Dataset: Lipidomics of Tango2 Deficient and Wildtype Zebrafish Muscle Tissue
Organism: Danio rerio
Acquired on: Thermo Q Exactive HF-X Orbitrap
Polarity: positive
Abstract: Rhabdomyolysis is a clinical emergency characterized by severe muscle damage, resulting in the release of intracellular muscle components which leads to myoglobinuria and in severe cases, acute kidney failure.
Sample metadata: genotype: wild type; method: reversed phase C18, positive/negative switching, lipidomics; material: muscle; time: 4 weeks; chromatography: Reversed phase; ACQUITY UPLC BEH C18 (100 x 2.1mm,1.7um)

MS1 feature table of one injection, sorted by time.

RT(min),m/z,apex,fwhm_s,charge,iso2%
9.71,1652.164,1.3e7,6,1,-
9.71,818.607,7.7e6,5,-,-
9.71,844.583,5.4e6,9,-,-
9.71,878.572,5.3e6,7,-,-
9.71,337.274,4.0e6,6,-,-
9.71,1132.314,3.6e6,25,-,-
9.71,383.331,3.3e6,6,-,-
9.73,884.618,3.8e7,6,1,10
9.73,818.569,1.7e7,10,-,-
9.73,816.553,1.6e7,9,-,-
9.73,335.258,1.5e7,9,1,-
9.73,1609.167,1.4e7,11,-,-
9.73,910.633,1.2e7,6,-,-
9.73,776.580,1.1e7,9,1,-
9.73,880.585,7.5e6,5,-,-
9.73,874.596,5.9e6,20,1,-
9.73,1204.336,5.6e6,62,-,-
9.73,798.547,5.5e6,5,-,-
9.73,240.232,5.3e6,6,-,-
9.73,685.624,4.6e6,9,-,-
9.73,1633.162,4.4e6,9,-,-
9.73,1352.374,4.4e6,21,-,-
9.73,368.425,4.3e6,12,-,-
9.73,362.327,4.3e6,11,-,-
9.73,802.540,3.8e6,10,-,-
9.73,715.576,3.2e6,6,-,-
9.76,731.543,2.4e7,10,-,-
9.76,717.544,2.2e7,6,-,-
9.76,639.499,2.1e7,6,1,-
9.76,727.576,2.1e7,6,1,-
9.76,1536.145,1.8e7,9,1,-
9.76,656.525,1.4e7,5,-,-
9.76,778.538,1.2e7,9,1,-
9.76,1501.111,1.2e7,12,-,-
9.76,569.542,1.2e7,6,-,-
9.76,313.274,5.4e6,10,-,-
9.76,926.629,5.3e6,7,-,-
9.76,675.535,5.2e6,6,-,-
9.76,339.289,4.3e6,12,-,-
9.76,597.489,4.0e6,7,-,-
9.76,982.278,3.5e6,12,-,-
9.76,557.456,3.5e6,5,-,-
9.78,752.523,4.3e7,7,1,-
9.78,611.504,3.4e7,7,1,9
9.78,385.274,1.6e7,7,1,-
9.78,1534.085,1.5e7,11,-,-
9.78,713.515,1.3e7,7,-,-
9.78,1596.096,1.1e7,5,1,-
9.78,1570.077,9.9e6,5,1,-
9.78,1623.107,9.6e6,5,-,-
9.78,1462.089,8.8e6,5,1,-
9.78,691.576,7.9e6,6,-,-
9.78,667.614,7.7e6,7,1,-
9.78,734.514,7.7e6,6,-,-
9.78,822.528,5.5e6,5,-,-
9.78,1424.071,5.4e6,5,-,-
9.78,702.545,4.5e6,6,-,-
9.78,755.578,3.7e6,6,-,-
9.78,1058.296,3.3e6,5,-,-
9.80,798.596,3.8e7,9,1,-
9.80,1472.110,2.5e7,6,1,-
9.80,1504.032,1.5e7,10,1,-
9.80,1450.086,1.1e7,7,1,-
9.80,1508.072,1.0e7,6,1,-
9.80,1517.037,9.6e6,5,1,-
9.80,693.546,7.5e6,5,-,-
9.80,748.589,6.1e6,5,-,-
9.80,1500.413,4.1e6,17,-,-
9.80,836.536,2.6e6,9,-,-
9.82,1498.121,3.0e7,10,1,-
9.82,1476.103,2.8e7,10,1,44
9.82,1470.054,2.4e7,6,1,-
9.82,1412.071,2.3e7,6,1,51
9.82,786.505,2.2e7,7,1,-
9.82,824.619,1.4e7,6,1,-
9.82,740.560,1.3e7,7,1,-
9.82,430.380,1.0e7,9,1,-
9.82,1533.139,7.4e6,5,-,-
9.82,802.477,5.8e6,5,-,-
9.82,911.564,5.7e6,5,-,-
9.82,1676.086,4.7e6,5,-,-
9.82,492.478,3.7e6,5,-,-
9.84,1438.085,5.3e7,6,1,40
9.84,1496.070,5.1e7,7,1,-
9.84,1546.085,4.2e7,7,1,-
9.84,1580.065,4.1e7,7,1,51
9.84,800.580,3.5e7,12,1,15
9.84,1527.123,3.5e7,16,-,-
9.84,1575.159,2.1e7,9,-,-
9.84,1535.086,1.4e7,10,-,-
9.84,1587.156,1.0e7,12,-,-
9.84,812.522,8.9e6,10,1,-
9.84,354.279,8.3e6,9,1,-
9.84,690.544,8.2e6,9,1,-
9.84,1658.176,7.0e6,15,1,-
9.84,282.279,6.4e6,11,-,-
9.84,752.560,2.8e6,7,-,-
9.86,1502.120,4.9e7,14,1,-
9.86,1572.105,4.7e7,19,1,-
9.86,1522.089,3.5e7,9,1,-
